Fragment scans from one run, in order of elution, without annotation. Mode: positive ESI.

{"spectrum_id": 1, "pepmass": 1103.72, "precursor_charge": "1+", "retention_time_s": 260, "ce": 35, "productMz": [339.34,485.36,486.32,607.39,608.45,632.41,647.48,648.38,665.36,666.36,667.27,745.29,892.51,1043.51,1044.53,1045.45,1083.62,1084.56], "intensity": [57,118,91,103,54,59,184,88,999,393,83,52,138,316,194,73,141,120]}

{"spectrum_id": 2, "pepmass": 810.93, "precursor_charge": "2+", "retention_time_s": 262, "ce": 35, "productMz": [666.16,680.08,681.01,722.64,728.20,736.60,737.53,764.49,787.82,788.54,793.23,793.90,994.57,1065.43,1066.48,1164.56,1165.60,1221.50], "intensity": [200,750,113,132,49,999,255,40,112,101,64,61,55,129,72,211,164,76]}

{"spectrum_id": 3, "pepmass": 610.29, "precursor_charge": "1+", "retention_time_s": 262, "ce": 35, "productMz": [174.14,195.19,236.29,365.22,366.36,368.21,395.35,396.60,397.28,398.30,399.36,436.26,448.30,449.28,450.27,577.32,578.33,592.38], "intensity": [30,156,101,153,39,105,44,116,973,238,32,159,999,236,55,222,95,54]}

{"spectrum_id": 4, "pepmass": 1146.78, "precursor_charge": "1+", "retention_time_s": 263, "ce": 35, "productMz": [665.38,1043.38,1101.44,1102.58], "intensity": [35,134,999,177]}

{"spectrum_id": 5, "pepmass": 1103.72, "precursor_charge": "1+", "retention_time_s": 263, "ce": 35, "productMz": [485.48,486.42,598.38,607.32,647.42,648.61,665.31,666.40,667.46,834.39,835.45,891.78,892.52,1043.39,1044.56,1045.62,1083.67,1084.71], "intensity": [226,116,54,91,199,73,999,376,96,77,53,70,150,408,161,72,195,127]}

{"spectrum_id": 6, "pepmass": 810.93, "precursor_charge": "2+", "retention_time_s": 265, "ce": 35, "productMz": [665.87,666.60,680.06,681.05,722.63,727.79,736.60,737.59,788.10,788.97,793.15,793.94,1065.39,1066.52,1164.58,1165.62,1166.74,1221.60], "intensity": [119,59,489,126,123,48,999,216,121,57,81,84,75,57,169,124,48,88]}

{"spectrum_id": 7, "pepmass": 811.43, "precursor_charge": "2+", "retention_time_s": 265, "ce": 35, "productMz": [665.84,666.56,680.14,680.96,722.70,736.64,737.49,738.18,788.12,793.12,794.07,994.51,1065.52,1066.56,1164.59,1165.62,1221.51,1222.62], "intensity": [92,113,533,77,152,999,151,45,175,102,41,74,79,60,211,92,77,46]}

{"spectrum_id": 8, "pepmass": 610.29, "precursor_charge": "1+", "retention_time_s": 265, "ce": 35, "productMz": [173.99,195.17,236.20,365.20,366.32,368.32,369.30,395.26,396.57,397.25,398.30,436.14,448.24,449.24,450.29,577.32,578.37,592.44], "intensity": [43,155,74,150,49,103,35,48,88,965,226,145,999,230,40,245,88,43]}

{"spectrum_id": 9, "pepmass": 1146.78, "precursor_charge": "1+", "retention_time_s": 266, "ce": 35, "productMz": [1101.45,1102.56], "intensity": [999,142]}

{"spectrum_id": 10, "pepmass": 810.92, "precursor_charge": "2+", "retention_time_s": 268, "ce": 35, "productMz": [666.11,680.15,681.07,722.73,727.78,736.67,737.58,787.94,788.63,793.40,994.53,1065.58,1066.59,1164.54,1165.56,1166.65,1221.65,1222.68], "intensity": [207,599,111,128,62,999,174,63,89,103,44,97,45,175,143,58,84,59]}

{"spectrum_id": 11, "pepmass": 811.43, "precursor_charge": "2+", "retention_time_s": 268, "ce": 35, "productMz": [665.84,666.57,680.11,681.09,722.63,728.19,736.63,737.63,787.88,788.67,793.03,793.69,1065.64,1066.61,1164.61,1165.68,1221.65,1222.78], "intensity": [117,84,616,94,142,68,999,178,104,99,48,43,80,50,186,94,53,50]}

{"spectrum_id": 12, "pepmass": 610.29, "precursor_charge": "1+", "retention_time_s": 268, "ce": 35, "productMz": [195.06,236.21,365.35,366.29,368.32,397.23,398.30,436.20,448.27,449.30,450.37,577.37,578.34,592.31], "intensity": [187,78,99,46,89,981,205,123,999,207,33,220,74,32]}

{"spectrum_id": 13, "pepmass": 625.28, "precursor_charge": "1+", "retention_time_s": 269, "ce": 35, "productMz": [195.13,381.24,395.35,411.13,412.70,413.33,414.37,448.37,450.33,593.39,594.47,607.29,608.42], "intensity": [50,91,221,41,88,501,153,39,53,125,46,999,381]}

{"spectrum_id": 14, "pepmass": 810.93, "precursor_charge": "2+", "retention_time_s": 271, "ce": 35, "productMz": [666.17,680.12,681.04,722.63,727.58,736.63,737.53,787.85,788.61,793.29,794.15,1065.50,1066.50,1164.54,1165.61,1166.67,1221.54,1222.61], "intensity": [144,498,143,124,36,999,157,78,76,66,40,71,49,214,109,36,68,50]}

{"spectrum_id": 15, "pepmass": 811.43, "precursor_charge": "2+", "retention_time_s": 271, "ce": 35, "productMz": [666.12,666.97,680.08,681.05,722.72,727.76,736.64,737.57,788.17,789.33,793.21,994.50,1065.54,1066.58,1164.56,1165.60,1221.54,1222.65], "intensity": [146,38,488,105,123,38,999,145,188,51,90,46,77,48,192,109,64,53]}

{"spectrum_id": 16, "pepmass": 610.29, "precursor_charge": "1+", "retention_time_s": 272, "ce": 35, "productMz": [195.09,236.29,365.24,366.28,368.29,369.31,396.58,397.27,398.32,399.37,436.22,448.29,449.31,577.32,578.34,593.34], "intensity": [158,56,115,44,84,31,105,909,215,31,151,999,235,241,86,33]}

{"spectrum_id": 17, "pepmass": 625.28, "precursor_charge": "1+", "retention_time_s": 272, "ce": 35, "productMz": [195.21,353.62,381.34,395.29,396.29,411.28,413.16,414.31,593.29,594.29,607.29,608.43], "intensity": [37,43,101,188,50,36,488,142,106,36,999,315]}

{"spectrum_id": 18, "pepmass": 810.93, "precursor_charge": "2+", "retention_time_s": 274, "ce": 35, "productMz": [666.03,680.09,680.98,722.67,723.61,727.77,736.37,737.23,787.88,788.65,793.81,994.46,1065.55,1066.54,1164.59,1165.61,1166.59,1221.69], "intensity": [272,961,216,226,76,115,863,999,170,123,139,75,129,84,315,157,76,135]}

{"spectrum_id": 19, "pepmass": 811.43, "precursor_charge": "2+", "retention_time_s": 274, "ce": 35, "productMz": [665.84,666.58,679.87,680.57,722.45,723.07,727.97,736.60,737.54,788.18,789.12,793.16,1065.51,1066.57,1164.58,1165.56,1221.66,1222.55], "intensity": [90,81,363,325,80,77,81,999,208,230,63,83,95,64,196,135,62,72]}

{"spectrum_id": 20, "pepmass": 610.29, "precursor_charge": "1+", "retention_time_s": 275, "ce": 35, "productMz": [195.12,224.19,236.23,365.29,366.29,368.31,397.20,398.30,436.23,448.27,449.28,450.30,577.35,578.43,592.30], "intensity": [155,30,77,99,40,87,999,179,118,921,229,48,220,66,42]}

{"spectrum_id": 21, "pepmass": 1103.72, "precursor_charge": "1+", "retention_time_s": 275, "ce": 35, "productMz": [485.24,486.36,536.33,607.41,632.43,647.34,648.31,665.33,666.39,667.45,834.47,892.30,893.41,1043.38,1044.40,1045.49,1083.62,1084.74], "intensity": [126,143,78,79,87,189,82,999,325,117,97,175,77,339,226,73,366,83]}

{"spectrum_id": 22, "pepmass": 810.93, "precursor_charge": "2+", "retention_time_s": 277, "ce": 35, "productMz": [665.79,666.56,680.09,680.99,722.35,723.24,736.61,737.50,788.24,793.27,994.46,1065.52,1066.45,1164.57,1165.53,1166.74,1221.61,1222.61], "intensity": [77,156,585,137,63,105,999,242,163,69,42,80,45,185,111,50,83,62]}

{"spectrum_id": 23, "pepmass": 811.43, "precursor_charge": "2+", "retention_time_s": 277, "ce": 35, "productMz": [666.14,680.07,681.15,722.63,723.52,727.76,736.64,737.63,788.16,789.20,793.52,994.47,1065.55,1066.53,1164.61,1165.65,1221.53,1222.58], "intensity": [139,640,117,122,40,57,999,224,186,36,66,40,93,56,178,124,82,67]}

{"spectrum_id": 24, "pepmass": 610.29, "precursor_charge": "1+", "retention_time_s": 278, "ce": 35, "productMz": [195.24,224.19,236.17,365.30,366.29,368.18,397.27,398.30,399.36,436.27,448.32,449.28,450.32,577.33,578.32,579.40], "intensity": [146,31,80,97,60,115,999,269,39,114,902,225,52,230,71,31]}

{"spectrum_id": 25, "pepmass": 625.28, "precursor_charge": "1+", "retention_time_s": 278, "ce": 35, "productMz": [381.22,382.22,395.37,396.53,411.35,413.27,414.27,593.48,594.38,607.30,608.35,609.36], "intensity": [100,35,167,37,87,466,71,117,50,999,226,42]}

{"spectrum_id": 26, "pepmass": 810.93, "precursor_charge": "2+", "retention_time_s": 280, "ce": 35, "productMz": [666.18,680.10,681.04,722.67,727.58,736.38,737.06,738.02,787.92,788.67,793.24,995.52,1065.60,1066.54,1164.59,1165.58,1166.52,1221.63], "intensity": [409,858,219,393,110,999,959,112,188,91,137,86,130,109,338,185,81,180]}

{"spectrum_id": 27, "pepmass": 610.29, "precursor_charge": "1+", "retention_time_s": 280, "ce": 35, "productMz": [195.26,236.16,365.28,366.28,368.28,395.23,396.40,397.32,398.32,436.19,437.30,448.22,449.25,450.33,577.34,578.32,592.31], "intensity": [153,88,135,37,119,36,85,999,239,133,35,913,245,40,270,89,51]}

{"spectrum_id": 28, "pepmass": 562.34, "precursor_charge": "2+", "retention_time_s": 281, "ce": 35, "productMz": [307.32,400.60,432.47,433.52,475.04,476.05,484.10,531.67,533.30,534.10,534.97,540.64,553.72,799.48,856.46,857.57,858.61,896.62], "intensity": [88,238,149,62,212,81,67,304,959,999,175,57,207,88,195,123,71,62]}

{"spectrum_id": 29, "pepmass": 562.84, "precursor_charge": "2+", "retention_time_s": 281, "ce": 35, "productMz": [307.27,343.49,400.51,401.48,432.46,441.09,475.11,476.08,531.61,533.33,534.13,535.07,553.38,554.13,799.33,856.55,857.57,858.67], "intensity": [58,59,184,55,96,71,163,53,259,866,999,96,101,129,76,150,102,55]}

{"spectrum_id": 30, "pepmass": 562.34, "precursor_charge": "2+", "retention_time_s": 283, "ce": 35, "productMz": [307.28,400.50,432.27,433.05,441.30,474.96,475.89,484.14,531.34,532.10,533.63,534.57,553.65,554.59,799.42,800.46,856.48,857.50], "intensity": [62,240,84,65,65,122,58,50,104,92,999,398,143,31,62,44,116,105]}

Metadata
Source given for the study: Solanum melongena
MS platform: LTQ-FT (Thermo Fisher Scientific)
Sample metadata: cultivar: Senryounigou; organism: Solanum melongena; tissue: fruit
Data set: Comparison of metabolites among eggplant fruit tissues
